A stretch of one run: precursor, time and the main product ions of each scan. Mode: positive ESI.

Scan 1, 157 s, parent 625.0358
strong (>30%): 622.0279 623.0306
medium (5-30%): 477.9877 540.0037
weak (<5%): 541.0062 558.0170

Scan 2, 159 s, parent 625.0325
strong (>30%): 622.0289 623.0302
medium (5-30%): 477.9889 540.0047 558.0132
weak (<5%): 393.9713 541.0081

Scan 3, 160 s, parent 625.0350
strong (>30%): 622.0284 623.0311
medium (5-30%): 393.9702 477.9893 540.0043 541.0077 558.0158
weak (<5%): 475.9906

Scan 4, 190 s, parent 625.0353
strong (>30%): 622.0286 623.0316
medium (5-30%): 475.9917 477.9872 540.0045 541.0076 558.0152
weak (<5%): 455.9863

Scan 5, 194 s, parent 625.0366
strong (>30%): 622.0290 623.0312
medium (5-30%): 393.9701 477.9887 540.0054 541.0081 558.0159
weak (<5%): 475.9930

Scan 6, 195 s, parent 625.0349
strong (>30%): 622.0291 623.0309
medium (5-30%): 455.9839 477.9883 540.0051 558.0172
weak (<5%): 393.9706 475.9910 541.0074

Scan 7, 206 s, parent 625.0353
strong (>30%): 622.0284 623.0312
medium (5-30%): 477.9868 540.0050
weak (<5%): 393.9708 541.0071 558.0158

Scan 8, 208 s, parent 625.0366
strong (>30%): 622.0276 623.0301
medium (5-30%): 477.9864 540.0040
weak (<5%): 393.9689 475.9937 541.0075 558.0153

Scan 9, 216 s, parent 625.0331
strong (>30%): 622.0286 623.0308
medium (5-30%): 477.9878 540.0052 541.0043
weak (<5%): 393.9717 475.9920 558.0153

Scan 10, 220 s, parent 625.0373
strong (>30%): 622.0283 623.0316
medium (5-30%): 477.9867 540.0051 558.0154
weak (<5%): 393.9689 455.9845

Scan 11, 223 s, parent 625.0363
strong (>30%): 622.0279 623.0312
medium (5-30%): 477.9894 540.0043 558.0156
weak (<5%): 541.0079

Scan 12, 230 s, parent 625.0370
strong (>30%): 622.0286 623.0308
medium (5-30%): 475.9922 477.9876 540.0041 558.0137
weak (<5%): 393.9701 455.9849 541.0088

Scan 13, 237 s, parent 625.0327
strong (>30%): 622.0281 623.0308
medium (5-30%): 475.9935 477.9875 540.0039 541.0079 558.0140
weak (<5%): 455.9864

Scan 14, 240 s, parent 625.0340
strong (>30%): 622.0280 623.0300
medium (5-30%): 477.9898 540.0044 558.0144
weak (<5%): 393.9694 541.0072

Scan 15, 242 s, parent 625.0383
strong (>30%): 622.0286 623.0315
medium (5-30%): 393.9700 477.9874 540.0057 541.0067 558.0157

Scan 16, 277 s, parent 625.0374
strong (>30%): 622.0280 623.0314
medium (5-30%): 477.9872 540.0050 558.0145
weak (<5%): 541.0101

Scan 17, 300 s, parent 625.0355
strong (>30%): 622.0292 623.0309
medium (5-30%): 477.9874 540.0040 541.0093 558.0162
weak (<5%): 393.9707 475.9932

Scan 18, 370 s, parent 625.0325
strong (>30%): 622.0289 623.0309
medium (5-30%): 393.9693 477.9875 540.0053 541.0081 558.0165
weak (<5%): 475.9918

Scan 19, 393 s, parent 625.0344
strong (>30%): 622.0279 623.0316
medium (5-30%): 477.9886 540.0051 541.0081 558.0148
weak (<5%): 393.9696 475.9919

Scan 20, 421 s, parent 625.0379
strong (>30%): 622.0276 623.0313
medium (5-30%): 475.9919 477.9886 540.0057 558.0154
weak (<5%): 541.0066

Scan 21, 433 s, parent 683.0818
strong (>30%): 622.0259
medium (5-30%): 124.0313 131.0047 294.9778 477.9929 539.9988 558.0133 623.0319 624.0244
weak (<5%): 331.1749

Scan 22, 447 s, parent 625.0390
strong (>30%): 622.0284 623.0298
medium (5-30%): 477.9870 540.0048 541.0037 558.0157
weak (<5%): 475.9933

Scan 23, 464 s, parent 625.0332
strong (>30%): 622.0284 623.0314
medium (5-30%): 393.9689 477.9886 540.0057 558.0168

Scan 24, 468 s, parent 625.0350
strong (>30%): 622.0287 623.0315
medium (5-30%): 477.9898 540.0049 558.0169
weak (<5%): 393.9697 475.9929 541.0071

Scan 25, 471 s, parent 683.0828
strong (>30%): 622.0282
medium (5-30%): 413.9746 477.9852 540.0058 602.7869 623.0367 624.0392
weak (<5%): 399.9138 450.8654 528.7634

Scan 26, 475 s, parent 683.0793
strong (>30%): 622.0248
medium (5-30%): 351.1998 540.0027 622.1583 623.0251 624.0109
weak (<5%): 196.8121 330.9613 622.2238

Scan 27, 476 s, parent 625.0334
strong (>30%): 622.0280 623.0311
medium (5-30%): 393.9714 477.9894 540.0078 558.0162
weak (<5%): 475.9940 541.0083

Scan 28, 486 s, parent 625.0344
strong (>30%): 622.0277 623.0312
medium (5-30%): 393.9692 475.9923 477.9886 540.0059 558.0145
weak (<5%): 413.9779 541.0089

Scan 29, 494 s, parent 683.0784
strong (>30%): 622.0304
medium (5-30%): 146.0004 166.9825 251.0112 351.9587 393.9798 440.9194 477.9801 540.0052 623.0248

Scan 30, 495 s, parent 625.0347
strong (>30%): 622.0284 623.0318
medium (5-30%): 477.9901 540.0042 541.0103 558.0157
weak (<5%): 393.9706

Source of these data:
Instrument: maXis Impact
Study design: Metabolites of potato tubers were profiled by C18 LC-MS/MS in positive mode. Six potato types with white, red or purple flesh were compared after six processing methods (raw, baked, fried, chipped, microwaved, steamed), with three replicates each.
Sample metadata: run type: blank; method: C18 reversed-phase, positive polarity, maXis Impact
Title: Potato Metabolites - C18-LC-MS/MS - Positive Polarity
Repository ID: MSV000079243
